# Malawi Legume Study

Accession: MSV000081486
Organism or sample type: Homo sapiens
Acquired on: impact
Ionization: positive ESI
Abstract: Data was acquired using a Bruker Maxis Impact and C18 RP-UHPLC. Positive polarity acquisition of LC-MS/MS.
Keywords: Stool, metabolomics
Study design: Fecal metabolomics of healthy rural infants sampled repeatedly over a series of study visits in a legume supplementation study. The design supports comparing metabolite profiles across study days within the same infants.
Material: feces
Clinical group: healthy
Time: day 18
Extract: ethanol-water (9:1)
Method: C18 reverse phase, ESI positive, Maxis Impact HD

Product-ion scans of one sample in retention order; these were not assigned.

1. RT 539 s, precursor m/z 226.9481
90.977 100
158.965 30
117.977 13
170.077 9
187.097 6
91.979 5
142.989 4
87.974 4

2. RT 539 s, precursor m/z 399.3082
399.308 100
184.888 8
284.817 6
80.947 5
330.988 4
234.020 4
101.070 3
228.942 3
295.883 3
92.982 3

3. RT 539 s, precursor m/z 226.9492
90.976 100
158.965 15
173.106 11
184.982 11
161.970 10
143.057 8
171.047 7
105.033 7
127.098 7
161.932 6

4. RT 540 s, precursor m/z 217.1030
217.105 100
80.947 17
119.065 7
177.107 5
148.003 5
148.086 4
200.134 4
122.069 3
176.070 3
90.972 3

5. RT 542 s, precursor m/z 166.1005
166.098 100
124.086 91
125.084 10
148.084 5
81.044 4
107.058 4

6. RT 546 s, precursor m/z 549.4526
549.449 100
349.275 14
147.008 6
461.780 6
191.059 6
225.975 6
211.045 5
454.997 5
546.713 5
261.172 4

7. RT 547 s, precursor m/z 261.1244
126.027 100
220.122 91
208.084 85
218.103 85
201.137 82
149.096 79
193.119 71
259.109 71
204.118 68
90.976 59

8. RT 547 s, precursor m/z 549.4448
549.448 100
349.268 24
148.009 21
298.342 18
546.369 15
547.444 14
179.076 14
254.947 12
87.043 11
170.938 11

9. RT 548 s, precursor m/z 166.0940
166.097 100
124.087 69
148.087 6
84.046 4
125.074 4
149.089 3

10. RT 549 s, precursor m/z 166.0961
124.087 100
166.098 93
125.086 14
148.084 8
83.060 4
108.063 4
127.076 3
85.040 3

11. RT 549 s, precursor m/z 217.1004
217.104 100
90.977 12
80.947 10
175.084 6
164.094 5
171.170 5
143.079 4
189.110 4
199.091 4
201.110 3

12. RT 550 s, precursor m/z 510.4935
264.268 100
236.237 52
492.477 41
265.270 27
493.476 27
224.237 21
494.488 14
237.240 10
282.279 10
254.244 9

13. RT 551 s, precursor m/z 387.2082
385.264 100
216.916 49
283.171 41
385.201 41
218.917 39
255.127 39
234.012 35
385.169 30
220.864 26
129.057 25

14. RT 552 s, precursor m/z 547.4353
547.435 100
347.254 21
545.395 11
337.107 9
338.133 8
199.144 7
200.120 7
348.267 7
184.889 6
188.100 5

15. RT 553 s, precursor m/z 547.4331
547.433 100
545.380 14
337.102 11
184.892 11
243.941 11
347.249 7
226.949 6
233.026 6
90.980 6
206.136 5

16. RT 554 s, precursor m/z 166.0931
166.097 100
124.087 49
84.046 4
148.085 4
125.084 4
109.076 2
120.078 2
149.075 2
107.061 2
124.049 2

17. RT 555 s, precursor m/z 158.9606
90.976 100
124.118 8
99.083 7
101.095 6

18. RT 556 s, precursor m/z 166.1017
124.086 100
148.084 7
125.091 6
149.075 6
84.045 4
125.070 4
107.061 4
123.077 3

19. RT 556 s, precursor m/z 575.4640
575.465 100
573.381 24
573.448 12
195.969 9
337.098 9
87.044 8
190.015 7
392.884 7
549.343 7
505.000 6

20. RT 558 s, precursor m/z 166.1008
124.086 100
166.098 96
148.086 7
83.060 5
125.082 4
149.085 4
107.061 3

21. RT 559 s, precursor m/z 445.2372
445.235 100
443.334 61
399.228 14
195.972 11
331.941 9
443.217 9
183.057 8
443.278 7
311.995 5
311.149 5

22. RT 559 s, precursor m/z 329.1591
329.155 100
149.057 36
90.978 13
148.087 11
158.964 9
207.121 8
100.087 7
148.011 6
281.908 6
139.101 6

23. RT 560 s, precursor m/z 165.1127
124.085 100
165.111 93
148.090 28
125.069 12
83.060 8
125.087 6
124.114 5
147.090 3
84.044 3
123.093 3

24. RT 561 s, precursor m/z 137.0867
109.074 100
110.074 51
121.077 51

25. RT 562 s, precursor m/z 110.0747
110.071 100
93.044 5

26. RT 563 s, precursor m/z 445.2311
443.335 100
443.245 26
191.021 18
263.954 17
213.979 15
195.974 15
220.086 14
389.293 14
148.011 13
309.132 12

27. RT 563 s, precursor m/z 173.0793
173.079 100
130.062 16
113.075 7
154.088 7
101.066 6

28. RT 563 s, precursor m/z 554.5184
536.502 100
264.268 78
551.631 68
252.269 44
518.494 43
537.505 40
538.507 30
519.494 25
282.281 23
265.267 21

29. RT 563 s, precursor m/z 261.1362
90.977 100
126.027 44
166.105 41
91.973 27
191.900 24
216.089 23

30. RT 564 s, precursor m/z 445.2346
445.236 100
443.337 82
443.287 12
236.999 7
333.103 7
390.174 7
385.334 7
226.920 6
399.936 6
295.959 6
